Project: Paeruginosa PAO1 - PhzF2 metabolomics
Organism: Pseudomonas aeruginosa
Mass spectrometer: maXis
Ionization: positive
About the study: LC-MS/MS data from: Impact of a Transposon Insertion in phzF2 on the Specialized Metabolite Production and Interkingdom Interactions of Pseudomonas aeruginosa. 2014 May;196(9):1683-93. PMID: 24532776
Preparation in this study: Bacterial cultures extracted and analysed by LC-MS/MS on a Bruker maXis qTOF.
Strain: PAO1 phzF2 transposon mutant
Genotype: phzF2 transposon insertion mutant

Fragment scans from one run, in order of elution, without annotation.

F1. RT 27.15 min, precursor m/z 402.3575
large (above 10% of base peak) | 195.146 / 283.261 / 284.256
small (below 10%) | 146.111 / 149.052 / 161.100 / 180.975 / 211.087 / 233.127 / 258.890 / 269.154 / 283.191 / 285.267 / 306.084 / 311.183 / 339.262 / 375.191 / 400.295

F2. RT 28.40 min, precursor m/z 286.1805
large (above 10% of base peak) | 162.049 / 198.089 / 286.180
small (below 10%) | 99.042 / 107.078 / 129.077 / 146.063 / 158.964 / 160.080 / 174.051 / 175.059 / 184.076 / 184.913 / 187.105 / 240.236 / 252.178 / 284.274 / 284.328

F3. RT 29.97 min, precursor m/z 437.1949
large (above 10% of base peak) | 437.195
small (below 10%) | 94.941 / 120.083 / 123.977 / 151.109 / 200.102 / 203.037 / 210.183 / 213.045 / 243.098 / 248.156 / 303.124 / 373.271 / 376.198

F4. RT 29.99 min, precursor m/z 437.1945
large (above 10% of base peak) | 303.123 / 437.195
small (below 10%) | 97.969 / 122.980 / 135.078 / 157.060 / 192.134 / 249.983 / 251.129 / 259.034 / 283.080 / 291.205 / 306.366 / 367.108 / 378.156 / 399.106 / 407.203 / 427.236

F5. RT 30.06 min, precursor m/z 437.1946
large (above 10% of base peak) | 437.196
small (below 10%) | 95.051 / 108.011 / 111.038 / 119.087 / 135.001 / 197.139 / 203.094 / 243.101 / 293.140 / 303.125 / 303.940 / 319.141 / 320.304 / 349.987 / 365.113 / 379.299 / 397.183

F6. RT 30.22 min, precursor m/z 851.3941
large (above 10% of base peak) | 437.194 / 438.198 / 439.205
small (below 10%) | 107.967 / 144.054 / 204.081 / 281.038 / 294.952 / 297.090 / 301.068 / 356.895 / 362.922 / 387.893 / 432.089 / 437.263 / 437.336 / 440.195 / 455.201

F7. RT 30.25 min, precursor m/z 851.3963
large (above 10% of base peak) | 294.938 / 437.196 / 438.196 / 439.218 / 453.175
small (below 10%) | 138.061 / 158.964 / 266.036 / 312.919 / 359.229 / 362.938 / 366.125 / 371.100 / 400.184 / 439.186 / 440.308 / 442.871 / 531.137

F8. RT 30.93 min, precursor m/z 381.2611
large (above 10% of base peak) | 171.063 / 172.068 / 173.078 / 381.264
small (below 10%) | 77.064 / 107.959 / 135.080 / 155.087 / 176.063 / 191.176 / 232.060 / 238.112 / 240.917 / 282.174 / 323.324 / 331.202 / 338.351 / 363.265

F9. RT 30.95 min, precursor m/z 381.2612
large (above 10% of base peak) | 171.063 / 173.079 / 381.264
small (below 10%) | 112.047 / 128.044 / 129.052 / 172.062 / 185.839 / 272.221 / 273.177 / 312.185 / 319.223 / 321.242 / 322.316 / 325.190 / 328.813 / 351.266 / 360.260

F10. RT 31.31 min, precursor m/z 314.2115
large (above 10% of base peak) | 130.067 / 158.060 / 159.067 / 160.073 / 162.055 / 172.077 / 174.057 / 175.061 / 176.070 / 184.074 / 185.080 / 186.091 / 188.069 / 197.080 / 202.085 / 210.093 / 216.103 / 314.212

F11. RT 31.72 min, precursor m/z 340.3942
large (above 10% of base peak) | 256.264 / 340.395
small (below 10%) | 102.082 / 109.097 / 110.070 / 114.088 / 121.029 / 135.004 / 159.044 / 196.035 / 240.226 / 255.210 / 257.266 / 258.274 / 284.294

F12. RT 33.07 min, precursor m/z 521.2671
large (above 10% of base peak) | 233.116 / 291.158 / 351.142 / 352.148 / 379.172 / 380.169 / 381.191 / 463.207 / 521.272
small (below 10%) | 104.995 / 149.021 / 157.108 / 194.117 / 262.225 / 265.184 / 353.159 / 382.180 / 477.235

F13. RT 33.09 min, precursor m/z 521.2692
large (above 10% of base peak) | 205.077 / 233.110 / 351.139 / 352.143 / 379.169 / 380.159 / 521.265
small (below 10%) | 116.992 / 149.016 / 167.983 / 176.973 / 184.071 / 187.066 / 215.100 / 379.229 / 381.183 / 397.185 / 463.204

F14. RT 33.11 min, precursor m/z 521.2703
large (above 10% of base peak) | 149.017 / 205.080 / 351.142 / 352.144 / 379.172 / 380.178
small (below 10%) | 97.026 / 104.995 / 119.010 / 158.966 / 206.081 / 215.094 / 233.121 / 234.113 / 349.121 / 353.141 / 387.233 / 521.276

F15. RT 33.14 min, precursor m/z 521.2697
large (above 10% of base peak) | 205.080 / 351.139 / 352.142 / 379.168 / 380.169 / 521.267
small (below 10%) | 104.106 / 105.062 / 149.016 / 187.070 / 199.037 / 233.114 / 249.904 / 338.171 / 349.891 / 351.075 / 353.134 / 381.184

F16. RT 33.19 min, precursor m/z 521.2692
large (above 10% of base peak) | 149.016 / 205.081 / 351.138 / 352.146 / 379.170
small (below 10%) | 151.148 / 154.122 / 184.072 / 187.073 / 233.116 / 248.996 / 281.059 / 317.209 / 339.292 / 380.167 / 435.334 / 453.248 / 519.039

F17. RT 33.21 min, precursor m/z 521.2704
large (above 10% of base peak) | 351.142 / 352.144 / 379.172
small (below 10%) | 123.099 / 149.018 / 184.083 / 187.067 / 198.978 / 205.082 / 227.062 / 369.147 / 371.801 / 376.206 / 377.017 / 377.179 / 397.253 / 469.116 / 521.274

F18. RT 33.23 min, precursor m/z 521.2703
large (above 10% of base peak) | 149.015 / 205.081 / 351.142 / 352.145 / 379.181
small (below 10%) | 104.993 / 187.069 / 201.953 / 206.087 / 245.225 / 247.095 / 258.114 / 322.312 / 337.090 / 350.998 / 352.100 / 377.187 / 380.182

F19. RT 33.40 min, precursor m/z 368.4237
large (above 10% of base peak) | 368.426
small (below 10%) | 95.087 / 96.041 / 111.082 / 147.111 / 149.057 / 151.083 / 158.971 / 184.888 / 192.897 / 284.287 / 285.298 / 301.217 / 325.330 / 356.990 / 366.172

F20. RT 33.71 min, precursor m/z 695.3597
large (above 10% of base peak) | 525.227 / 526.228 / 695.357
small (below 10%) | 120.962 / 134.994 / 162.949 / 177.112 / 185.077 / 215.059 / 226.947 / 233.103 / 251.051 / 309.189 / 321.076 / 349.220 / 525.115 / 528.256 / 549.294

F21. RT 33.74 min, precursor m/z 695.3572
large (above 10% of base peak) | 525.231 / 526.231 / 695.362
small (below 10%) | 215.106 / 226.957 / 233.113 / 251.046 / 385.233 / 387.248 / 404.286 / 406.782 / 512.861 / 527.237 / 543.236 / 563.156 / 600.183 / 692.465 / 692.695

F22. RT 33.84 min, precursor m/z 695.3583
large (above 10% of base peak) | 525.230 / 526.237 / 695.357
small (below 10%) | 118.081 / 215.106 / 233.116 / 308.173 / 310.100 / 334.152 / 366.148 / 379.144 / 379.171 / 383.250 / 385.220 / 527.234 / 640.704 / 677.412 / 691.340

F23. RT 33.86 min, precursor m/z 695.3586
large (above 10% of base peak) | 525.229 / 526.236 / 695.363
small (below 10%) | 104.998 / 129.049 / 158.961 / 177.011 / 233.116 / 379.164 / 385.240 / 390.820 / 403.159 / 424.925 / 435.193 / 525.085 / 525.400 / 527.239 / 543.227

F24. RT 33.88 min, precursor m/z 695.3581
large (above 10% of base peak) | 525.231 / 526.233 / 695.359
small (below 10%) | 97.064 / 104.997 / 177.013 / 191.030 / 215.115 / 241.102 / 251.045 / 257.079 / 355.233 / 379.145 / 385.251 / 386.255 / 526.162 / 527.236 / 543.242

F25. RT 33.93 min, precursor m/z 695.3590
large (above 10% of base peak) | 525.230 / 526.236 / 695.363
small (below 10%) | 135.006 / 226.958 / 251.046 / 264.271 / 287.149 / 379.160 / 380.175 / 413.361 / 466.224 / 524.337 / 525.094 / 525.162 / 527.237 / 575.469 / 622.401

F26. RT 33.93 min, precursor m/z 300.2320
large (above 10% of base peak) | 159.070 / 300.232
small (below 10%) | 95.088 / 97.105 / 130.064 / 132.082 / 145.064 / 161.073 / 172.077 / 173.074 / 174.084 / 184.074 / 184.110 / 185.088 / 186.227 / 187.099 / 256.263 / 298.229

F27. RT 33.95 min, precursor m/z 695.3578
large (above 10% of base peak) | 525.231 / 526.236 / 527.233 / 695.364
small (below 10%) | 104.993 / 138.051 / 158.969 / 168.068 / 216.919 / 226.948 / 229.069 / 243.027 / 251.051 / 286.903 / 288.907 / 292.068 / 331.064 / 611.397

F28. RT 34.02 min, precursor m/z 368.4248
large (above 10% of base peak) | 143.009 / 368.427
small (below 10%) | 131.092 / 181.952 / 221.222 / 226.045 / 268.261 / 282.286 / 284.298 / 301.225

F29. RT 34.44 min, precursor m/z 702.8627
large (above 10% of base peak) | 158.963 / 207.040 / 226.952 / 228.958 / 294.942 / 299.063 / 355.077 / 362.923 / 371.104
small (below 10%) | 223.060 / 227.038 / 232.964 / 286.283 / 342.028 / 358.051 / 430.095 / 504.100 / 518.414

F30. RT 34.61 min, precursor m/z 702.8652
large (above 10% of base peak) | 158.964 / 223.068 / 225.046 / 226.953 / 294.940 / 355.074 / 356.066 / 362.929 / 363.927
small (below 10%) | 132.146 / 201.125 / 227.948 / 266.991 / 341.226 / 344.007 / 357.074 / 371.101 / 445.119

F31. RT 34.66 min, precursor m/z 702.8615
large (above 10% of base peak) | 114.997 / 158.961 / 226.952 / 227.955 / 294.943 / 355.067 / 362.929 / 372.097 / 430.908
small (below 10%) | 149.043 / 222.081 / 228.949 / 228.970 / 313.198 / 356.085 / 358.070 / 448.096 / 608.362

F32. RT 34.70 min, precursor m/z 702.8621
large (above 10% of base peak) | 158.964 / 226.951 / 294.939 / 355.069 / 362.930 / 430.911
small (below 10%) | 160.972 / 227.950 / 244.961 / 281.059 / 282.044 / 300.087 / 341.018 / 357.051 / 363.095 / 371.079 / 372.090 / 415.027

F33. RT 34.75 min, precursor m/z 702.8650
large (above 10% of base peak) | 158.963 / 223.063 / 226.041 / 226.952 / 277.194 / 294.942 / 311.932 / 355.072 / 358.068 / 362.929 / 371.096 / 689.616
small (below 10%) | 175.974 / 227.951 / 293.904 / 361.035 / 371.069 / 429.110

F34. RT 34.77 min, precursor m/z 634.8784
large (above 10% of base peak) | 158.964 / 226.951 / 294.940
small (below 10%) | 176.975 / 228.956 / 290.100 / 295.947 / 314.170 / 338.278 / 362.942 / 368.975 / 394.340 / 397.257 / 414.296 / 430.925 / 568.252 / 619.481 / 633.173

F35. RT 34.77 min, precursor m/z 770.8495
large (above 10% of base peak) | 90.977 / 158.963 / 195.002 / 226.949 / 227.944 / 294.937 / 362.930 / 363.041
small (below 10%) | 138.070 / 227.038 / 228.950 / 283.262 / 295.926 / 371.149 / 430.913 / 432.963 / 589.548 / 756.625

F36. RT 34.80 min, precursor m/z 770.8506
large (above 10% of base peak) | 158.965 / 195.000 / 204.087 / 226.952 / 294.940 / 362.927 / 430.911 / 498.897
small (below 10%) | 177.163 / 264.248 / 275.101 / 285.100 / 431.231 / 431.921 / 445.194 / 475.003 / 577.505 / 599.536

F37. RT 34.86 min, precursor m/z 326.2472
large (above 10% of base peak) | 159.065 / 160.076 / 172.076 / 173.079 / 183.066 / 184.072 / 185.082 / 186.090 / 187.105 / 198.092 / 199.100 / 224.109 / 324.232 / 326.247
small (below 10%) | 111.040 / 158.061 / 168.080 / 200.111

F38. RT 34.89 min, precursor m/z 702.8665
large (above 10% of base peak) | 158.965 / 226.951 / 227.959 / 294.943 / 355.070 / 362.926 / 371.103
small (below 10%) | 90.975 / 200.959 / 207.032 / 224.082 / 228.955 / 256.962 / 300.090 / 341.013 / 364.921 / 429.088 / 445.124

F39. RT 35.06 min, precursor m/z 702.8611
large (above 10% of base peak) | 158.963 / 226.952 / 294.940 / 355.074 / 362.924 / 363.932 / 430.927
small (below 10%) | 58.949 / 150.067 / 227.949 / 239.080 / 294.894 / 325.276 / 356.072 / 361.913 / 373.100 / 429.176 / 430.895

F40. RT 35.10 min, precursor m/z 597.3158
large (above 10% of base peak) | 226.953 / 597.315
small (below 10%) | 123.044 / 129.054 / 158.966 / 185.119 / 217.107 / 259.106 / 263.098 / 276.936 / 293.287 / 297.091 / 325.851 / 339.292 / 421.254 / 435.210 / 454.198 / 558.427

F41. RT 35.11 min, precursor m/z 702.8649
large (above 10% of base peak) | 123.048 / 158.964 / 202.992 / 223.061 / 226.952 / 227.947 / 294.939 / 297.078 / 299.071 / 313.174 / 326.954 / 341.022 / 362.930 / 417.128 / 429.088 / 430.087
small (below 10%) | 149.014 / 340.055

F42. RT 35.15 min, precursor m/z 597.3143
large (above 10% of base peak) | 161.015 / 185.118 / 226.221 / 226.948 / 226.957 / 249.081 / 263.105 / 307.239 / 308.222 / 386.267 / 409.214 / 429.134 / 435.195 / 436.211 / 453.206 / 525.340 / 595.271 / 595.375

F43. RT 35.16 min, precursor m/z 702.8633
large (above 10% of base peak) | 97.101 / 158.964 / 211.129 / 225.073 / 226.950 / 227.964 / 266.991 / 294.933 / 295.946 / 316.111 / 362.922 / 430.100 / 430.899
small (below 10%) | 167.056 / 332.104 / 342.013 / 371.091 / 373.102

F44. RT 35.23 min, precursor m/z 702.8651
large (above 10% of base peak) | 158.963 / 226.951 / 227.953 / 281.049 / 294.944 / 315.102 / 359.046 / 362.926 / 365.139 / 371.095 / 407.288 / 699.395
small (below 10%) | 356.046 / 357.066 / 367.056 / 372.109 / 408.298 / 429.106

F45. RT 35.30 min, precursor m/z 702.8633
large (above 10% of base peak) | 158.963 / 226.951 / 294.943 / 341.017 / 355.068 / 362.921 / 371.101 / 407.282
small (below 10%) | 223.241 / 279.151 / 293.082 / 360.034 / 364.938 / 365.126 / 429.095 / 431.921 / 553.341 / 700.392

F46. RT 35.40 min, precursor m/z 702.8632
large (above 10% of base peak) | 158.966 / 223.069 / 226.952 / 227.952 / 294.938 / 355.071 / 362.932 / 371.095
small (below 10%) | 215.156 / 227.199 / 281.041 / 282.058 / 301.069 / 313.226 / 361.031 / 372.096 / 430.108 / 448.091

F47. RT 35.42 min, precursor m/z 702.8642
large (above 10% of base peak) | 99.087 / 158.962 / 211.133 / 226.952 / 227.950 / 256.709 / 281.054 / 292.235 / 294.939 / 299.060 / 343.018 / 355.074 / 360.011 / 429.090
small (below 10%) | 225.039 / 267.050 / 295.947 / 362.928

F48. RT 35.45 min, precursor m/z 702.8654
large (above 10% of base peak) | 158.962 / 226.951 / 294.936 / 355.065 / 357.065 / 362.935 / 371.089
small (below 10%) | 197.983 / 225.043 / 281.050 / 333.189 / 353.285 / 358.064 / 412.214 / 415.034 / 435.987 / 490.318 / 498.894

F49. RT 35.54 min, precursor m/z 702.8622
large (above 10% of base peak) | 158.969 / 221.083 / 223.063 / 226.951 / 294.943 / 355.064 / 371.103
small (below 10%) | 77.077 / 150.038 / 224.069 / 282.055 / 297.089 / 298.096 / 317.205 / 375.228 / 429.096 / 430.103 / 591.034

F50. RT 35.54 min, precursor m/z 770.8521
large (above 10% of base peak) | 158.965 / 168.063 / 194.997 / 226.952 / 227.956 / 265.282 / 294.935 / 295.939 / 362.924 / 430.915
small (below 10%) | 90.977 / 164.005 / 204.091 / 283.259 / 313.111 / 363.907 / 498.885 / 674.472

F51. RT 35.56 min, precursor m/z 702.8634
large (above 10% of base peak) | 158.966 / 226.951 / 227.958 / 294.936 / 341.017 / 362.930
small (below 10%) | 90.975 / 156.061 / 168.071 / 187.108 / 205.076 / 223.067 / 267.007 / 295.948 / 365.139 / 372.102 / 430.896 / 430.923

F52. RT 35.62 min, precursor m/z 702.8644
large (above 10% of base peak) | 158.965 / 226.951 / 227.198 / 294.941 / 295.930 / 355.068 / 362.927 / 430.905
small (below 10%) | 223.066 / 228.206 / 228.958 / 267.008 / 363.936 / 371.095 / 418.995 / 430.099 / 432.918 / 447.077

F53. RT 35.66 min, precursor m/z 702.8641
large (above 10% of base peak) | 158.962 / 226.951 / 294.942 / 355.067 / 362.922 / 371.108
small (below 10%) | 159.972 / 200.954 / 208.026 / 223.064 / 228.962 / 285.016 / 295.093 / 357.071 / 407.293 / 415.033 / 498.927 / 605.485

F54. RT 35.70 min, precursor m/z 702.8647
large (above 10% of base peak) | 158.963 / 226.950 / 227.948 / 294.941 / 359.025 / 371.102
small (below 10%) | 90.980 / 235.933 / 239.095 / 294.890 / 298.079 / 299.072 / 300.075 / 348.288 / 355.079 / 356.070 / 362.919 / 430.916

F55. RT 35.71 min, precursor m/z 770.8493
large (above 10% of base peak) | 158.964 / 226.950 / 294.938 / 362.925
small (below 10%) | 117.086 / 178.904 / 215.083 / 228.952 / 249.078 / 264.273 / 321.194 / 339.308 / 384.914 / 431.899 / 498.895 / 498.940 / 500.910 / 577.542

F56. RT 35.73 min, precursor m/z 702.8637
large (above 10% of base peak) | 158.963 / 226.950 / 227.959 / 294.941 / 362.926
small (below 10%) | 159.964 / 224.067 / 225.058 / 227.194 / 255.149 / 299.070 / 300.044 / 315.021 / 371.088 / 429.081 / 430.917 / 442.310 / 699.571

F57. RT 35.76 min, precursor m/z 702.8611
large (above 10% of base peak) | 150.048 / 226.951 / 227.960 / 243.959 / 294.942 / 298.089 / 301.062 / 355.052 / 362.926 / 363.925 / 371.102 / 372.101 / 429.087 / 430.918 / 431.281 / 445.117 / 446.127 / 498.903

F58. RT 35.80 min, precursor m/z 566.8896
large (above 10% of base peak) | 158.965 / 226.951 / 228.959 / 294.939 / 483.241 / 506.134
small (below 10%) | 90.977 / 161.020 / 226.840 / 293.147 / 315.162 / 335.116 / 354.303 / 361.174 / 362.923 / 386.286 / 431.920 / 565.275

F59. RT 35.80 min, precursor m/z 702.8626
large (above 10% of base peak) | 158.966 / 226.950 / 227.197 / 227.960 / 294.937 / 295.099 / 297.091 / 360.060 / 360.804 / 362.928 / 363.923 / 371.096 / 429.083 / 430.098 / 430.918 / 431.910 / 498.911 / 566.879

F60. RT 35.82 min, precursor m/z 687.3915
large (above 10% of base peak) | 315.103 / 316.112 / 395.274 / 396.281 / 517.264 / 541.336 / 687.392
small (below 10%) | 105.072 / 133.081 / 175.041 / 211.130 / 212.143 / 333.117 / 357.208 / 418.941 / 430.904 / 503.255 / 542.319

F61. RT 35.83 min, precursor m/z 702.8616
large (above 10% of base peak) | 158.963 / 226.952 / 227.960 / 294.938 / 355.072 / 362.926 / 363.932 / 430.925
small (below 10%) | 138.059 / 227.182 / 229.943 / 299.094 / 360.003 / 408.280 / 431.086 / 431.929 / 533.199 / 634.856

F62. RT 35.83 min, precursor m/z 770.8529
large (above 10% of base peak) | 138.056 / 147.079 / 158.964 / 226.951 / 227.956 / 228.944 / 292.242 / 294.941 / 362.927 / 430.918 / 499.932
small (below 10%) | 195.002 / 242.931 / 266.890 / 324.233 / 431.929 / 498.893 / 566.893

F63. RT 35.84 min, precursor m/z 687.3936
large (above 10% of base peak) | 226.961 / 315.106 / 395.276 / 396.280 / 541.333 / 687.396
small (below 10%) | 227.203 / 261.227 / 294.945 / 316.113 / 333.122 / 357.198 / 390.792 / 397.284 / 499.257 / 503.264 / 504.240 / 542.316

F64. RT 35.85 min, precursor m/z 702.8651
large (above 10% of base peak) | 133.088 / 150.111 / 158.966 / 226.953 / 285.013 / 294.940 / 355.067 / 356.066 / 357.073 / 362.933 / 430.921 / 498.902
small (below 10%) | 95.085 / 152.082 / 223.070 / 282.044 / 287.025 / 359.016

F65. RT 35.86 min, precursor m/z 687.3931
large (above 10% of base peak) | 316.107 / 395.280 / 396.284 / 503.249 / 687.401
small (below 10%) | 149.126 / 188.111 / 189.149 / 200.951 / 226.946 / 284.268 / 284.808 / 315.108 / 333.110 / 357.175 / 485.345 / 541.337 / 604.165

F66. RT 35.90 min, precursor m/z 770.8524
large (above 10% of base peak) | 133.095 / 158.963 / 195.003 / 226.953 / 227.950 / 282.162 / 294.945 / 362.934 / 430.912 / 431.911 / 578.209
small (below 10%) | 186.078 / 197.003 / 207.995 / 275.204 / 371.284 / 385.889 / 709.385

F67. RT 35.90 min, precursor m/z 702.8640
large (above 10% of base peak) | 158.963 / 177.114 / 224.072 / 226.952 / 227.961 / 294.939 / 336.725 / 341.019 / 357.083 / 362.922 / 372.097 / 430.919 / 699.407
small (below 10%) | 225.041 / 228.940 / 299.064 / 303.210 / 360.020

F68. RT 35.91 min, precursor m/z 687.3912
large (above 10% of base peak) | 315.103 / 395.272 / 503.251 / 541.327 / 687.399
small (below 10%) | 107.027 / 169.043 / 171.141 / 211.036 / 211.129 / 226.954 / 316.109 / 329.214 / 333.099 / 353.293 / 520.288 / 542.363 / 685.453

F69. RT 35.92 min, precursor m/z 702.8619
large (above 10% of base peak) | 226.951 / 294.939 / 355.073 / 362.925 / 553.332 / 700.407
small (below 10%) | 158.966 / 228.955 / 248.991 / 315.103 / 333.110 / 356.069 / 357.073 / 429.074 / 430.927 / 447.103 / 504.258 / 699.396

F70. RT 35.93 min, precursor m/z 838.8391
large (above 10% of base peak) | 158.965 / 226.951 / 362.925 / 366.138 / 430.912 / 431.017 / 492.877
small (below 10%) | 184.091 / 204.084 / 209.991 / 244.917 / 294.945 / 295.946 / 298.985 / 371.111 / 432.901 / 634.387 / 771.494

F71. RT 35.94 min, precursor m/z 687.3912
large (above 10% of base peak) | 200.959 / 211.143 / 226.956 / 301.211 / 315.109 / 315.155 / 316.114 / 333.114 / 355.077 / 395.278 / 396.287 / 397.286 / 503.259 / 541.329 / 541.348 / 542.340 / 684.444 / 687.397

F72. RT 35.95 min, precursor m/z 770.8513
large (above 10% of base peak) | 195.000 / 226.953 / 294.943 / 362.925 / 430.915
small (below 10%) | 158.050 / 158.966 / 248.157 / 295.950 / 297.003 / 299.284 / 337.661 / 364.924 / 367.029 / 390.931 / 498.900 / 577.525 / 702.853

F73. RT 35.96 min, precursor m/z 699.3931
large (above 10% of base peak) | 158.964 / 226.951 / 267.001 / 285.013 / 294.935 / 315.108 / 355.075 / 362.930 / 407.275 / 408.292 / 503.251 / 553.340 / 699.402
small (below 10%) | 133.099 / 158.095 / 371.102 / 409.301 / 505.258

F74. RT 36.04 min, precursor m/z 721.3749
large (above 10% of base peak) | 525.229 / 526.231 / 527.235 / 721.375
small (below 10%) | 123.119 / 133.078 / 137.015 / 174.934 / 177.120 / 228.964 / 237.146 / 242.926 / 250.978 / 259.125 / 289.206 / 289.900 / 292.082 / 395.913
